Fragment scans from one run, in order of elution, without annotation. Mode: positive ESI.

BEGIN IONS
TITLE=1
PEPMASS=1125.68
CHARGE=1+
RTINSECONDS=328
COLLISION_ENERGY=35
864.56 2
865.65 1
899.64 1
949.70 1
977.59 1
995.53 6
996.69 5
1038.79 3
1039.75 4
1062.68 2
1063.67 2
1066.61 100
1067.67 97
1068.80 1
1096.70 3
1097.75 3
1106.74 21
1107.73 25
END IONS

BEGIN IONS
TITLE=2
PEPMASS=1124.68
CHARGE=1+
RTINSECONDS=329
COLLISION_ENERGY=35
863.49 2
864.58 3
898.80 2
899.76 2
949.55 1
994.64 6
995.65 8
1037.64 3
1038.66 4
1061.73 1
1062.93 2
1065.77 100
1066.68 96
1067.56 2
1095.63 3
1096.62 5
1105.65 19
1106.65 28
END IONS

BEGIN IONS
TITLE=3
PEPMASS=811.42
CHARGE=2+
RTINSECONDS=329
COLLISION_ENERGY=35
666.39 11
680.19 49
680.90 22
722.30 4
723.06 19
727.98 8
736.84 100
737.57 29
788.44 22
793.86 7
802.19 9
1065.44 5
1066.38 11
1164.62 8
1165.54 18
1166.57 8
1221.97 5
1222.73 6
END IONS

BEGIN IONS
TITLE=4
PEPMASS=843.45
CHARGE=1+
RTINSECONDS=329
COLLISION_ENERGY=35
761.28 100
END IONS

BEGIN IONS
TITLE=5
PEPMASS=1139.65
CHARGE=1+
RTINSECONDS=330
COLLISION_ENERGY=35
914.63 2
1010.48 4
1053.60 4
1081.59 100
1082.62 3
1111.68 4
1121.66 38
1122.57 2
END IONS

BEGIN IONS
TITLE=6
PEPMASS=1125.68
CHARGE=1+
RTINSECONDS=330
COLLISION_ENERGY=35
864.66 1
865.54 1
950.64 2
995.88 3
996.76 6
1039.70 4
1063.64 1
1065.61 2
1066.78 31
1067.66 100
1068.71 2
1096.78 1
1097.71 3
1106.84 4
1107.67 27
END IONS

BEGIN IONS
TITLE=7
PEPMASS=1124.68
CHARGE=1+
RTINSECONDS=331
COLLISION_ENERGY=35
863.59 2
864.49 2
898.66 2
899.62 2
949.63 1
994.59 6
995.66 8
1037.66 3
1038.55 4
1061.75 1
1062.78 2
1065.64 85
1066.62 100
1067.75 3
1095.66 3
1096.66 3
1105.66 17
1106.68 27
END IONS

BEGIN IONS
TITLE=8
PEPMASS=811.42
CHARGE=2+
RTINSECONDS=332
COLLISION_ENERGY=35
666.12 10
680.18 47
681.00 8
722.34 5
723.05 7
727.81 4
736.69 100
737.53 17
788.15 17
788.98 5
793.15 8
801.78 6
1065.49 6
1066.49 6
1164.53 13
1165.61 14
1221.55 6
1222.58 5
END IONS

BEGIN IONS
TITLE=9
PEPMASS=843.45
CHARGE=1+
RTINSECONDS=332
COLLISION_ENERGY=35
648.75 100
END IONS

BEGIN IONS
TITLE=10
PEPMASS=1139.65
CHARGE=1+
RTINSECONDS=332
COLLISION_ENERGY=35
1010.57 4
1053.65 2
1081.57 100
1082.69 3
1111.63 2
1121.64 36
END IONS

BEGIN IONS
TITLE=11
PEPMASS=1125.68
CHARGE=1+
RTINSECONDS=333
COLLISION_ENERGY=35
864.62 1
865.56 2
899.68 1
900.53 2
995.49 3
996.64 6
1039.56 6
1063.77 2
1066.03 5
1066.90 31
1067.73 100
1068.62 1
1096.56 1
1097.77 4
1107.58 33
END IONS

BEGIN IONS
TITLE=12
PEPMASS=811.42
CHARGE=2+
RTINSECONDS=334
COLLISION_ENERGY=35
666.12 20
679.90 47
680.54 45
722.73 19
727.74 7
736.35 99
737.06 100
788.15 31
789.06 6
793.62 14
801.71 10
994.37 5
1065.48 10
1066.49 7
1164.55 27
1165.54 17
1221.53 11
1222.57 7
END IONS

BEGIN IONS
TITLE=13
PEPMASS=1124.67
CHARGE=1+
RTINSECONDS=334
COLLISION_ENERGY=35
863.60 2
864.57 3
898.46 1
899.70 1
949.78 1
994.64 8
995.61 7
1037.68 3
1038.76 5
1061.70 1
1062.76 2
1065.65 94
1066.65 100
1067.80 2
1095.64 3
1096.75 3
1105.69 21
1106.70 24
END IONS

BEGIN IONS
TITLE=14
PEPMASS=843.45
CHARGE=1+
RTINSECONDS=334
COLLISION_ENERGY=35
449.19 88
609.28 65
683.00 77
798.27 100
END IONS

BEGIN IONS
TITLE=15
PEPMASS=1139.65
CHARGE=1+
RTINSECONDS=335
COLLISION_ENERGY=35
879.33 2
914.41 1
1010.48 3
1053.73 4
1081.57 100
1082.70 2
1111.65 3
1121.57 40
1122.54 2
END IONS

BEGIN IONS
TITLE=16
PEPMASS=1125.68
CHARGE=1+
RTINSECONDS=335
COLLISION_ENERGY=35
950.56 2
995.51 2
996.70 8
1039.70 3
1063.75 4
1065.72 5
1066.79 33
1067.68 100
1068.53 2
1097.66 5
1106.92 5
1107.66 28
END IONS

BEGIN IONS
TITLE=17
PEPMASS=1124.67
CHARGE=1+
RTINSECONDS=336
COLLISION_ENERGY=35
864.52 2
898.63 1
899.70 1
949.74 1
994.64 3
995.67 8
1037.78 2
1038.65 3
1062.86 2
1065.63 45
1066.61 100
1067.62 2
1095.73 2
1096.78 4
1105.84 12
1106.68 24
END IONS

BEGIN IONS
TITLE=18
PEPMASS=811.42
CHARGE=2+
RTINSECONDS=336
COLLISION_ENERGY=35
665.72 4
666.60 12
679.81 11
680.49 38
722.85 13
728.08 4
736.94 100
737.95 4
788.29 15
788.92 7
793.66 8
802.18 6
1065.58 4
1066.58 7
1164.56 5
1165.55 14
1221.72 4
1222.62 6
END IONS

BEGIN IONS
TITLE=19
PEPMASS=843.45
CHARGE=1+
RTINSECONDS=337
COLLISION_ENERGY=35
659.56 64
664.27 44
698.16 100
END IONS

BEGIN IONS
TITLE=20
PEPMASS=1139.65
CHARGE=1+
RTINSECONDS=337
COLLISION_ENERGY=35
879.61 1
1010.59 4
1053.63 3
1081.60 100
1082.67 2
1111.77 2
1121.65 36
END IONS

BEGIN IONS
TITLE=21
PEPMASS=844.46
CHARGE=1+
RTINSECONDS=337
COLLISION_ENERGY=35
310.54 52
769.41 100
END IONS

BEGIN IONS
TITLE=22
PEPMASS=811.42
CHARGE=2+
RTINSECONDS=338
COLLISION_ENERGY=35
666.18 14
679.85 23
680.50 34
722.45 7
723.14 7
727.77 4
736.66 100
737.47 20
788.12 17
789.00 6
793.17 6
793.99 5
801.81 6
1065.49 7
1164.49 17
1165.55 11
1221.58 7
1222.55 5
END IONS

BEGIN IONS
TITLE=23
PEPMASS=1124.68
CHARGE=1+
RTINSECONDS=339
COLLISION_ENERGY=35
863.49 2
864.52 2
898.60 2
948.70 1
949.62 1
994.60 7
995.67 6
1037.67 3
1038.63 3
1061.75 1
1062.80 2
1065.70 100
1066.63 97
1067.61 1
1095.74 4
1096.71 3
1105.71 22
1106.76 24
END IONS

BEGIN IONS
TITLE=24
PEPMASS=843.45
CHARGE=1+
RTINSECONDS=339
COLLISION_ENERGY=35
803.00 100
END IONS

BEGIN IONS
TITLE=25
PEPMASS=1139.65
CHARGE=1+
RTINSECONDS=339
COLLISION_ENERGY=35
879.69 1
1010.65 5
1053.60 3
1081.57 100
1082.58 3
1111.50 2
1121.66 36
1122.60 1
END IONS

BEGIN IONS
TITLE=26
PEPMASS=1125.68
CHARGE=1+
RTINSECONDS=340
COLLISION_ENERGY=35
864.46 2
865.61 1
899.72 1
900.60 2
949.42 1
995.71 6
996.62 7
1038.69 2
1039.67 4
1063.73 2
1066.20 24
1066.92 72
1067.74 100
1068.72 1
1096.67 3
1097.80 2
1106.71 16
1107.70 27
END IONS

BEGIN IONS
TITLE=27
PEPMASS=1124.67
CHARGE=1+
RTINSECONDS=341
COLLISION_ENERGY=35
863.55 2
864.54 2
898.55 1
899.60 1
948.58 1
994.59 8
995.59 5
1037.59 4
1038.66 4
1061.69 1
1062.72 1
1065.64 100
1066.63 91
1067.54 1
1095.62 3
1096.65 3
1105.68 23
1106.69 25
END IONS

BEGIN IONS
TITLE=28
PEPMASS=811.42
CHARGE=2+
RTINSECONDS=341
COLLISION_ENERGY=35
666.26 13
666.90 6
680.24 54
681.04 14
722.87 12
736.77 100
737.51 36
788.55 28
793.33 8
794.03 7
801.96 7
1065.62 5
1066.57 9
1164.57 8
1165.60 18
1166.59 5
1221.55 4
1222.61 11
END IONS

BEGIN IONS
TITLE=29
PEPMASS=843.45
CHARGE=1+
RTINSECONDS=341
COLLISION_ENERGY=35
605.47 100
611.16 34
696.02 67
759.63 24
END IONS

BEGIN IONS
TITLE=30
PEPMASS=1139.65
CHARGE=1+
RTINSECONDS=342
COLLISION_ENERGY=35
914.62 1
1010.58 3
1053.53 3
1081.58 100
1082.55 3
1111.65 3
1121.59 38
1122.56 1
END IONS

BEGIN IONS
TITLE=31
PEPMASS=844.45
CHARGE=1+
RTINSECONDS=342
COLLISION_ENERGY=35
514.39 49
604.21 100
827.40 88
END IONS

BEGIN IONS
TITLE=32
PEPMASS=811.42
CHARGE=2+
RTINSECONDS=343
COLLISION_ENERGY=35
666.15 10
666.91 5
679.85 19
680.57 36
722.76 10
736.71 100
737.55 22
788.25 12
789.18 5
793.13 4
793.83 5
801.69 7
1065.50 5
1066.53 6
1164.55 14
1165.48 17
1166.54 5
1222.60 5
END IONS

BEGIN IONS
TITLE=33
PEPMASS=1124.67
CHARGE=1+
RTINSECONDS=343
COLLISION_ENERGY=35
863.62 1
864.59 2
899.68 2
949.65 1
994.58 3
995.74 7
1037.66 2
1038.74 4
1062.75 2
1065.63 40
1066.63 100
1067.70 2
1095.61 1
1096.68 4
1105.71 10
1106.67 25
END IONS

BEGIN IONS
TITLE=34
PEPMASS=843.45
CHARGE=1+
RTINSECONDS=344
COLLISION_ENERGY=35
678.62 100
END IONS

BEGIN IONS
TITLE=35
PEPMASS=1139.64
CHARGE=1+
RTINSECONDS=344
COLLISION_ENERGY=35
1010.50 3
1053.75 3
1081.59 100
1082.71 3
1111.61 2
1121.03 2
1121.63 33
1122.48 2
END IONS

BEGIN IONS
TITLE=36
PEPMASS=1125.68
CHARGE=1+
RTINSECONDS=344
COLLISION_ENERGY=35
864.69 3
865.67 1
899.44 1
900.36 1
995.09 3
995.79 8
996.67 7
1038.56 3
1039.60 5
1062.62 1
1065.88 12
1066.78 100
1067.68 99
1068.59 2
1096.63 3
1097.65 3
1106.67 23
1107.70 31
END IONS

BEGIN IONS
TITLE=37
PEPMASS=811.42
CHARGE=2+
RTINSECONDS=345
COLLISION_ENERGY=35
666.39 16
680.26 38
681.11 12
722.79 8
723.64 4
728.12 7
736.91 100
738.07 3
788.39 18
789.25 4
794.06 7
802.58 4
1066.54 6
1164.59 10
1165.60 14
1166.56 4
1221.43 4
1222.54 6
END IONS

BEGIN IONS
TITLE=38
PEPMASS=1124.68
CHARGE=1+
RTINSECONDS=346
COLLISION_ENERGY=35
864.50 2
898.74 1
899.74 1
967.67 1
994.51 3
995.69 8
1037.71 2
1038.68 5
1062.80 2
1065.88 36
1066.70 100
1067.53 2
1080.67 1
1096.75 3
1105.87 7
1106.73 28
END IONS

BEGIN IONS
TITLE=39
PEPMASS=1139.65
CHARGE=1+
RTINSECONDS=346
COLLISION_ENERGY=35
914.59 1
1010.57 4
1037.67 1
1053.54 3
1081.55 100
1082.53 3
1111.74 3
1121.59 41
END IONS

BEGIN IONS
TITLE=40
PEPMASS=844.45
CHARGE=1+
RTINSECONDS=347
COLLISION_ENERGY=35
713.46 100
END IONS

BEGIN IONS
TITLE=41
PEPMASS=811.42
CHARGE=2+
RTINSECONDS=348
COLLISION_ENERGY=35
666.15 18
680.17 76
681.05 13
722.71 17
727.75 5
736.30 83
737.04 100
788.17 30
793.69 14
801.67 11
994.41 7
1065.46 11
1066.44 7
1164.53 25
1165.58 16
1166.59 5
1221.56 10
1222.56 7
END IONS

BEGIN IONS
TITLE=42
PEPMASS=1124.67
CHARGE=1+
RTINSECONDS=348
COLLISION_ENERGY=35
863.56 2
864.57 2
882.64 1
898.65 1
899.64 2
949.71 1
994.61 4
995.62 7
1037.66 2
1038.66 5
1062.74 2
1065.67 56
1066.64 100
1067.65 2
1095.68 2
1096.69 4
1105.80 15
1106.71 22
END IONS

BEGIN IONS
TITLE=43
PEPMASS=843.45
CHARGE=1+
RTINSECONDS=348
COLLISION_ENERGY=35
403.49 63
695.74 88
696.69 53
814.23 33
821.11 100
END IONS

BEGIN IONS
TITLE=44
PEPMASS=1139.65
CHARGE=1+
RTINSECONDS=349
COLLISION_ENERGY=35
1010.53 4
1053.61 3
1077.62 1
1081.59 100
1082.71 1
1111.73 3
1121.64 37
END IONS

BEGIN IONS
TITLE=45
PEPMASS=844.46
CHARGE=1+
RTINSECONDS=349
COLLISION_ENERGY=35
281.27 77
812.02 60
816.32 100
END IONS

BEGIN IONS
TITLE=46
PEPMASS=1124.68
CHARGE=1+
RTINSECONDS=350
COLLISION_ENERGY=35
863.47 1
864.50 2
882.71 1
898.58 1
899.58 1
949.75 1
994.57 4
995.67 7
1037.55 2
1038.60 4
1062.82 1
1065.81 65
1066.68 100
1067.60 2
1095.66 2
1096.68 4
1105.80 12
1106.73 29
END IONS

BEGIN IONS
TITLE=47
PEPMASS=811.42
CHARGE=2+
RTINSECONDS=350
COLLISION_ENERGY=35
665.92 5
666.61 9
680.14 47
681.00 13
722.36 6
723.05 11
736.68 100
737.54 20
787.83 8
788.58 15
793.65 7
801.76 6
1065.48 6
1066.44 5
1164.56 13
1165.59 13
1221.52 6
1222.55 6
END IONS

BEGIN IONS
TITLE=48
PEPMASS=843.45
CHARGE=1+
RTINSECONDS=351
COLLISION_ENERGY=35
769.83 100
770.62 39
822.82 89
END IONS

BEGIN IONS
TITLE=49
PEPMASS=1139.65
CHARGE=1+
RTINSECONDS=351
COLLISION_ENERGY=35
1010.51 5
1053.73 2
1081.64 100
1082.69 3
1111.72 2
1121.62 41
1122.63 1
END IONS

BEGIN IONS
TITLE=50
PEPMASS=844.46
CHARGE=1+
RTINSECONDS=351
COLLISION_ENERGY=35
715.81 9
820.92 100
END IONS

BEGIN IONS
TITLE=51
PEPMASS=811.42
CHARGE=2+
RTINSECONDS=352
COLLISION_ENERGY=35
665.86 5
666.63 11
679.82 21
680.52 36
722.58 10
736.66 100
737.53 18
787.87 8
788.56 16
793.18 6
794.01 5
801.78 6
1065.50 7
1066.48 5
1164.56 14
1165.60 11
1221.59 5
1222.60 5
END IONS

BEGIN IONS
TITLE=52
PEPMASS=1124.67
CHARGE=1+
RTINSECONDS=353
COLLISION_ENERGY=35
863.64 1
864.60 3
898.69 1
899.65 2
994.65 4
995.65 8
1037.61 2
1038.64 4
1062.79 2
1065.63 59
1066.62 100
1067.74 1
1095.70 2
1096.67 4
1105.69 14
1106.69 27
END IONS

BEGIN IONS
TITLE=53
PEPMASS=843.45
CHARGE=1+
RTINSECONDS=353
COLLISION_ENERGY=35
703.83 100
END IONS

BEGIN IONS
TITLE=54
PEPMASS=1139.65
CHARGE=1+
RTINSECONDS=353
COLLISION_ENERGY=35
783.40 1
1010.54 4
1053.55 3
1081.59 100
1082.59 2
1111.64 2
1121.61 36
END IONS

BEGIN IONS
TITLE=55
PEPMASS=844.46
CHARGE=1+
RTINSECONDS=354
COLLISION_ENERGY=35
379.58 100
END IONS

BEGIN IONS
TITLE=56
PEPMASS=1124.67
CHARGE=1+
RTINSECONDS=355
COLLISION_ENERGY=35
863.51 1
864.56 2
899.55 1
967.70 1
994.56 4
995.62 7
1037.63 2
1038.68 4
1062.81 1
1065.66 50
1066.64 100
1067.64 2
1095.76 2
1096.75 3
1105.72 12
1106.69 26
END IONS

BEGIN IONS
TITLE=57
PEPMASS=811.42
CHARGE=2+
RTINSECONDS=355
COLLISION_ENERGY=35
666.19 11
679.83 17
680.57 39
722.39 5
723.11 10
728.17 6
736.71 100
737.61 18
788.24 18
789.06 5
793.24 6
801.81 6
1065.49 7
1164.53 14
1165.60 13
1166.59 4
1221.58 6
1222.61 6
END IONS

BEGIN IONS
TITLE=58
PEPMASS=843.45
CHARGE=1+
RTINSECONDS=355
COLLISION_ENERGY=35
471.13 88
588.00 39
695.40 54
786.56 100
833.91 43
END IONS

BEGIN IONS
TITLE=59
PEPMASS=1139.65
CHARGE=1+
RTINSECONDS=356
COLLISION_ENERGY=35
879.43 1
914.65 1
1010.54 3
1053.73 3
1081.61 100
1082.66 3
1111.58 3
1121.61 38
1122.60 2
END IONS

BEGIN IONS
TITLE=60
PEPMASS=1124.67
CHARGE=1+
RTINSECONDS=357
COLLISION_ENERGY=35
863.37 1
864.56 2
899.52 1
949.58 2
994.64 4
995.61 6
1037.67 1
1038.65 5
1062.75 2
1065.65 33
1066.64 100
1067.61 2
1096.67 4
1105.82 8
1106.67 22
END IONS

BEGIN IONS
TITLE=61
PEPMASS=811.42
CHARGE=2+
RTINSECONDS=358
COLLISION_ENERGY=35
666.12 11
680.14 50
680.93 11
722.84 14
723.59 6
727.99 5
736.77 100
737.53 23
788.21 15
789.15 6
793.62 13
802.14 6
1065.51 6
1066.40 7
1164.59 12
1165.58 14
1221.63 5
1222.58 7
END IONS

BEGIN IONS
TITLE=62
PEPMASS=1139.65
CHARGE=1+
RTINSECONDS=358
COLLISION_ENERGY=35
914.52 2
1010.55 4
1053.57 3
1081.58 100
1082.54 3
1111.67 3
1121.58 36
1122.56 1
END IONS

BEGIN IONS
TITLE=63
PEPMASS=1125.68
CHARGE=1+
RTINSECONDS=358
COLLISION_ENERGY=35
864.62 1
865.60 3
900.64 1
950.43 1
978.69 1
995.79 2
996.71 6
1038.65 3
1039.65 5
1063.50 2
1065.89 2
1066.85 36
1067.70 100
1068.64 1
1096.69 1
1097.65 5
1106.89 7
1107.71 28
END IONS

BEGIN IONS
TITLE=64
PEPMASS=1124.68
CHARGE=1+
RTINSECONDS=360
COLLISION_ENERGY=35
863.56 2
864.52 2
898.66 2
899.58 1
949.67 1
994.57 7
995.61 7
1037.66 2
1038.64 5
1061.71 1
1062.74 1
1065.66 81
1066.62 100
1067.64 2
1095.62 3
1096.70 3
1105.69 18
1106.69 26
END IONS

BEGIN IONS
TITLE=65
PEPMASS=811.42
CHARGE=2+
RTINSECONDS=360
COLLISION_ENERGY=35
666.36 16
680.24 51
680.99 16
722.98 24
728.64 5
736.80 100
737.42 38
738.03 7
788.50 24
793.72 9
794.49 5
802.22 8
1066.47 9
1164.49 8
1165.55 20
1166.61 7
1222.60 8
1223.64 5
END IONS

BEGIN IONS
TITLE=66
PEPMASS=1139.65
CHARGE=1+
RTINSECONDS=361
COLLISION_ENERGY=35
914.49 1
1010.50 3
1053.62 2
1081.54 100
1082.45 2
1111.67 3
1121.63 42
END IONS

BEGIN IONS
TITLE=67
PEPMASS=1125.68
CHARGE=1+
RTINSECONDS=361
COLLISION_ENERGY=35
864.65 2
865.60 1
899.68 1
900.70 1
950.54 1
995.61 3
996.60 6
1038.72 2
1039.64 4
1063.71 2
1065.99 6
1066.77 43
1067.64 100
1068.64 3
1096.66 2
1097.74 6
1106.56 7
1107.63 29
END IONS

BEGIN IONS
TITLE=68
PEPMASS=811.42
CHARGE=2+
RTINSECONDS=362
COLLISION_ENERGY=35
665.92 5
666.64 9
680.19 61
680.89 12
722.76 18
736.31 50
737.05 100
787.94 9
788.56 22
793.99 5
802.03 7
1065.48 6
1066.53 8
1164.54 16
1165.57 17
1166.57 6
1221.55 9
1222.61 8
END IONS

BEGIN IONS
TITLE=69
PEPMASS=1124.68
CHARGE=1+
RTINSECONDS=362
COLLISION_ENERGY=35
863.42 2
864.48 2
898.78 2
899.63 1
948.58 1
994.62 7
995.64 9
1037.61 3
1038.74 4
1061.70 1
1062.68 1
1065.66 88
1066.65 100
1067.63 2
1095.62 3
1096.66 3
1105.70 21
1106.72 27
END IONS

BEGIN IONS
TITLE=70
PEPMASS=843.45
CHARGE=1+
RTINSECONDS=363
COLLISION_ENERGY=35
815.11 36
820.57 100
END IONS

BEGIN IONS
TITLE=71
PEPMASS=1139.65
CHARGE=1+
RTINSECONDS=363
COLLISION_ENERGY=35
1010.49 5
1053.46 3
1081.54 100
1082.66 3
1111.64 3
1121.60 38
1122.79 1
END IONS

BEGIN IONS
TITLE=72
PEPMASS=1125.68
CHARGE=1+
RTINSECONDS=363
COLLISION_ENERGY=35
864.65 2
865.56 1
899.64 1
900.53 2
995.03 2
995.74 5
996.62 6
1038.68 3
1039.77 3
1063.77 2
1066.62 70
1067.69 100
1068.65 1
1096.83 2
1097.74 4
1106.80 15
1107.73 28
END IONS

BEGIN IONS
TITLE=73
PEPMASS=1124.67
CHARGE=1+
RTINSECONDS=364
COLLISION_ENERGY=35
863.55 3
864.63 2
881.50 1
898.51 2
899.63 2
994.54 8
995.58 7
1037.65 3
1038.68 4
1061.75 1
1062.76 2
1065.65 100
1066.65 98
1067.70 1
1095.71 3
1096.75 3
1105.68 21
1106.67 25
END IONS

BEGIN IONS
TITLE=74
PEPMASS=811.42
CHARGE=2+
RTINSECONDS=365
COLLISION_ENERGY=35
666.17 18
679.90 34
680.54 42
722.75 17
736.32 62
737.08 100
787.87 11
788.60 20
793.21 10
794.00 8
802.16 8
994.49 6
1065.51 10
1066.56 6
1164.59 21
1165.58 16
1221.51 8
1222.57 8
END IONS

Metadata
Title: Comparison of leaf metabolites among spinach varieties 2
